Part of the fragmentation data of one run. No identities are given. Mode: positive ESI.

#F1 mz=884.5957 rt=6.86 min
|mz|Abundance (%)|
|-----|-----|
|89.051|22|
|131.051|11|
|189.125|14|
|237.130|13|
|245.114|15|
|309.187|14|
|347.218|13|
|553.284|14|
|867.583|18|
|884.587|100|

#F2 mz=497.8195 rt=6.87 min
|mz|Abundance (%)|
|-----|-----|
|89.056|90|
|133.084|88|
|147.078|44|
|166.088|75|
|177.112|100|
|232.133|63|
|243.152|32|
|254.144|42|
|305.162|37|
|489.307|49|

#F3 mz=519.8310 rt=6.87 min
|mz|Abundance (%)|
|-----|-----|
|89.055|100|
|133.084|100|
|175.097|31|
|177.112|60|
|221.136|53|
|254.145|54|
|276.158|65|
|509.344|52|
|511.313|61|
|511.819|57|

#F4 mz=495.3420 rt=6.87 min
|mz|Abundance (%)|
|-----|-----|
|89.057|29|
|133.082|54|
|199.125|21|
|326.204|19|
|477.335|24|
|478.814|27|
|481.271|24|
|489.303|28|
|489.807|22|
|493.311|100|

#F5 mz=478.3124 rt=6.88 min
|mz|Abundance (%)|
|-----|-----|
|89.056|94|
|133.083|100|
|171.060|34|
|175.095|43|
|177.112|45|
|199.126|40|
|221.139|43|
|276.153|35|
|393.216|34|
|475.808|42|

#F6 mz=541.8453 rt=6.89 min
|mz|Abundance (%)|
|-----|-----|
|89.056|93|
|133.082|77|
|177.109|85|
|199.122|56|
|221.139|100|
|254.142|78|
|276.158|56|
|507.499|62|
|533.834|57|
|541.849|85|

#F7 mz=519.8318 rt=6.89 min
|mz|Abundance (%)|
|-----|-----|
|89.057|56|
|133.083|100|
|144.070|26|
|155.095|29|
|166.090|26|
|177.111|57|
|254.141|30|
|276.159|38|
|327.200|28|
|498.505|33|

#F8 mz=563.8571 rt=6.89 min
|mz|Abundance (%)|
|-----|-----|
|89.055|51|
|133.082|49|
|177.112|100|
|188.102|78|
|221.138|76|
|232.137|40|
|254.140|44|
|276.158|65|
|481.261|73|
|552.859|47|

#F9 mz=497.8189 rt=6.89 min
|mz|Abundance (%)|
|-----|-----|
|87.038|22|
|89.054|25|
|133.082|100|
|177.112|43|
|221.140|49|
|232.127|26|
|243.149|26|
|315.724|27|
|481.258|28|
|489.810|35|

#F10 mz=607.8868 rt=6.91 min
|mz|Abundance (%)|
|-----|-----|
|89.056|77|
|90.060|33|
|133.083|95|
|166.089|35|
|177.116|40|
|232.128|96|
|599.378|52|
|600.369|51|
|605.906|48|
|607.882|100|

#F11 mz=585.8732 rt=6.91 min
|mz|Abundance (%)|
|-----|-----|
|80.050|25|
|133.081|45|
|144.072|25|
|177.114|32|
|199.125|64|
|232.135|27|
|317.703|29|
|525.263|34|
|577.357|47|
|585.867|100|

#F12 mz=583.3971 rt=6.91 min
|mz|Abundance (%)|
|-----|-----|
|102.061|13|
|133.085|25|
|155.100|12|
|199.127|19|
|276.155|10|
|416.952|11|
|503.307|11|
|574.862|13|
|575.391|12|
|581.367|100|

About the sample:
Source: Citrus sinensis
Acquired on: maXis 4G
Study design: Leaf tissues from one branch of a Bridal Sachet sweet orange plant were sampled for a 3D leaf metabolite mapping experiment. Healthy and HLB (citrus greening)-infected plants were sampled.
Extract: ethanol (100%)
Material: leaf
Title: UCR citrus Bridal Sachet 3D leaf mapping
